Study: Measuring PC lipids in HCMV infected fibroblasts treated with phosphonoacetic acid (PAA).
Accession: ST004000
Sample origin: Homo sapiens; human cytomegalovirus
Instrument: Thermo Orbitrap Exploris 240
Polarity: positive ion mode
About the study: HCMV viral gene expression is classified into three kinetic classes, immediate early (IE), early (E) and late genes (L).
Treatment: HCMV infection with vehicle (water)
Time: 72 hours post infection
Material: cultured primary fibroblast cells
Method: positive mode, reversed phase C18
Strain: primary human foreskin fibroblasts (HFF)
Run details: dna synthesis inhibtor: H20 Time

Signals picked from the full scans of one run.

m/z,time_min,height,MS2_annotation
692.6339,12.21,5.0e6,CE 20:3; C47H78O2 [M+NH4]+
906.8480,12.21,4.2e6,
855.7412,12.21,3.8e6,
871.7151,12.21,1.4e6,
850.7856,12.23,2.7e7,
934.8793,12.23,1.0e7,
920.8629,12.23,7.0e6,
647.5735,12.23,3.1e6,
1272.1579,12.23,3.0e6,
1250.1758,12.23,1.8e6,
1897.7434,12.23,1.5e6,
492.4045,12.24,2.7e7,C30H54NO4+
478.3889,12.24,2.5e7,C29H52NO4+
1267.2027,12.24,5.8e6,
642.6183,12.24,2.3e6,
684.6652,12.24,1.7e6,
723.6049,12.24,1.0e6,
718.6495,12.26,6.5e6,CE 22:4; C49H80O2 [M+NH4]+
760.6964,12.26,1.2e6,
1293.2183,12.27,4.9e6,
1298.1736,12.27,1.8e6,
897.7307,12.27,1.3e6,
876.8012,12.29,4.1e7,
960.8950,12.29,1.3e7,
946.8792,12.29,9.8e6,
918.8481,12.29,6.6e6,
932.8636,12.29,5.1e6,
881.7564,12.29,4.6e6,C55H102O6 [M+Na]+
900.8010,12.29,2.6e6,
673.5892,12.31,1.2e7,
738.7120,12.31,4.9e6,
689.5631,12.31,2.9e6,
386.3784,12.31,1.7e6,C27H48N+
1340.1625,12.31,1.3e6,
798.5877,12.31,1.1e6,
369.3515,12.32,1.6e8,C27H45+
668.6337,12.32,7.2e7,
1319.2339,12.32,4.6e7,
710.6808,12.32,1.3e7,
1324.1896,12.32,1.0e7,
752.7278,12.32,7.1e6,
724.6964,12.32,5.9e6,
1019.9515,12.32,5.3e6,
1303.2109,12.32,3.6e6,
1302.2082,12.32,2.4e6,
1974.7873,12.32,2.3e6,
243.2106,12.32,1.2e6,
480.3955,12.34,1.5e6,
902.8168,12.37,1.2e7,TG 54:3; C57H104O6 [M+NH4]+
972.8950,12.37,3.1e6,
926.8168,12.37,2.5e6,TG 56:5; C59H104O6 [M+NH4]+
907.7719,12.37,1.9e6,
986.9104,12.39,5.1e6,
944.8637,12.39,3.4e6,
958.8792,12.39,2.1e6,
744.6651,12.40,2.2e6,CE 24:5; C51H82O2 [M+NH4]+
864.8014,12.42,1.6e6,TG 51:1; C54H102O6 [M+NH4]+
694.6495,12.43,7.9e6,C47H84NO2+
736.6965,12.43,3.1e6,
764.7278,12.43,1.3e6,
778.7434,12.45,2.3e6,
699.6048,12.45,2.0e6,C47H80O2 [M+Na]+
750.7121,12.45,1.7e6,
890.8170,12.51,1.4e6,TG 53:2; C56H104O6 [M+NH4]+
852.8012,12.56,5.3e6,
936.8945,12.56,2.5e6,
894.8482,12.56,2.2e6,
928.8323,12.56,1.9e6,TG 56:4; C59H106O6 [M+NH4]+
922.8754,12.56,1.8e6,
908.8637,12.56,1.4e6,
720.6652,12.59,3.5e6,CE 22:3; C49H82O2 [M+NH4]+
762.7123,12.59,1.5e6,
804.7590,12.59,1.1e6,
878.8169,12.63,1.4e7,TG 52:1; C55H104O6 [M+NH4]+
962.9103,12.63,6.7e6,
948.8941,12.63,4.1e6,
920.8638,12.64,5.2e6,
934.8793,12.64,3.2e6,
883.7722,12.64,1.6e6,C55H104O6 [M+Na]+
954.8481,12.69,1.0e6,TG 58:5; C61H108O6 [M+NH4]+
946.8794,12.71,3.9e6,
960.8949,12.71,2.8e6,
746.6808,12.71,2.2e6,CE 24:4; C51H84O2 [M+NH4]+
909.7878,12.71,1.7e6,C57H106NaO6+
904.8325,12.72,1.3e7,TG 54:2; C57H106O6 [M+NH4]+
988.9262,12.72,5.4e6,
974.9106,12.72,3.5e6,
1323.2652,12.72,2.2e6,
675.6049,12.72,1.9e6,
712.6965,12.72,1.8e6,
670.6495,12.72,1.3e6,
754.7426,12.72,1.1e6,
1328.2208,12.72,1.1e6,
369.3516,12.74,1.7e7,C27H45+
1349.2810,12.75,1.2e6,
1014.9418,12.77,1.2e6,
696.6652,12.79,7.5e6,
738.7121,12.79,4.0e6,
701.6205,12.79,3.1e6,
930.8481,12.79,3.0e6,
780.7592,12.79,2.6e6,
752.7278,12.79,1.8e6,
1375.2967,12.79,1.6e6,
766.7434,12.79,1.6e6,
772.6966,12.83,1.7e6,
722.6809,12.90,2.0e6,CE 22:2; C49H84O2 [M+NH4]+
880.8326,12.96,1.9e6,TG 52:0; C55H106O6 [M+NH4]+
906.8482,13.04,4.0e6,TG 54:1; C57H108O6 [M+NH4]+
748.6967,13.04,3.3e6,CE 24:3; C51H86O2 [M+NH4]+
990.9418,13.04,1.9e6,
948.8951,13.04,1.6e6,
790.7435,13.04,1.2e6,
976.9259,13.04,1.2e6,
832.7903,13.06,1.1e6,
932.8639,13.11,2.3e6,TG 56:2; C59H110O6 [M+NH4]+
1016.9575,13.11,1.1e6,
774.7122,13.17,1.9e6,
958.8793,13.17,1.0e6,TG 58:3; C61H112O6 [M+NH4]+
369.3516,13.24,3.7e6,C27H45+
766.7435,13.24,1.7e6,
729.6519,13.24,1.3e6,
724.6965,13.25,2.7e6,CE 22:1; C49H86O2 [M+NH4]+
808.7903,13.25,1.1e6,
750.7122,13.35,2.3e6,
792.7591,13.35,1.1e6,
934.8796,13.43,1.2e6,
776.7278,13.48,4.0e6,
960.8950,13.48,1.9e6,TG 58:2; C61H114O6 [M+NH4]+
818.7747,13.48,1.4e6,
860.8215,13.48,1.0e6,
986.9106,13.54,1.2e6,TG 60:3; C63H116O6 [M+NH4]+
752.7278,13.69,9.4e6,
369.3516,13.69,9.3e6,
794.7747,13.69,4.7e6,
836.8217,13.69,3.3e6,
757.6831,13.69,2.5e6,
808.7903,13.69,2.5e6,
822.8059,13.69,2.0e6,
1487.4208,13.69,1.5e6,
778.7434,13.77,2.9e6,C53H96NO2+
820.7904,13.77,1.2e6,
862.8370,13.77,9.5e5,
962.9107,13.80,1.3e6,TG 58:1; C61H116O6 [M+NH4]+
988.9263,13.85,2.0e6,TG 60:2; C63H118O6 [M+NH4]+
369.3516,14.10,1.2e7,
780.7592,14.10,1.2e7,
822.8060,14.10,4.7e6,
864.8530,14.10,3.3e6,
785.7144,14.10,2.4e6,
836.8217,14.10,2.4e6,
850.8372,14.10,2.1e6,
1543.4844,14.10,1.4e6,
990.9418,14.17,1.5e6,TG 60:1; C63H120O6 [M+NH4]+
824.8217,14.49,1.2e6,
782.7749,14.49,1.1e6,
369.3515,14.51,5.2e6,
808.7904,14.51,2.5e6,
850.8373,14.51,1.4e6,
866.8681,14.51,1.1e6,
892.8841,14.51,1.1e6,
296.2154,19.58,1.1e6,C16H30N3S+
256.1842,20.27,2.4e6,
209.2012,20.96,1.6e6,
513.8423,21.51,1.2e6,
413.2662,22.04,6.0e6,
429.2402,22.10,1.9e6,
760.5852,22.36,1.3e6,
513.8425,26.11,1.6e6,
576.4174,26.83,9.6e5,
257.2667,26.99,4.1e6,
256.2634,27.04,2.3e7,
285.2980,27.22,3.4e6,
256.1842,27.25,1.2e6,
284.2947,27.26,1.7e7,
338.3417,27.38,6.1e6,
466.3799,27.46,1.4e6,
464.3732,27.47,2.6e7,C28H50NO4+
429.2401,27.47,7.7e6,
798.5876,27.47,7.2e6,
280.1624,27.47,1.8e6,
261.1484,27.47,1.2e6,C16H21O3+
415.2724,27.47,1.0e6,
391.2842,27.52,1.6e8,
492.4045,27.52,6.2e7,
478.3888,27.52,5.1e7,
450.3577,27.52,3.9e7,C27H48NO4+
803.5430,27.52,2.9e7,
413.2661,27.52,2.6e7,
279.1590,27.52,8.6e6,
465.3766,27.52,8.1e6,
435.3217,27.52,3.1e6,
819.5169,27.52,3.0e6,
371.3155,27.52,2.1e6,Di(2-ethylhexyl) adipate; C22H42O4 [M+H]+
506.3838,27.52,1.6e6,
800.5943,27.52,1.1e6,
590.4330,27.62,1.7e6,
576.4173,27.62,1.6e6,
489.3127,27.63,1.2e6,C29H46O4P+
366.3730,27.73,3.7e6,
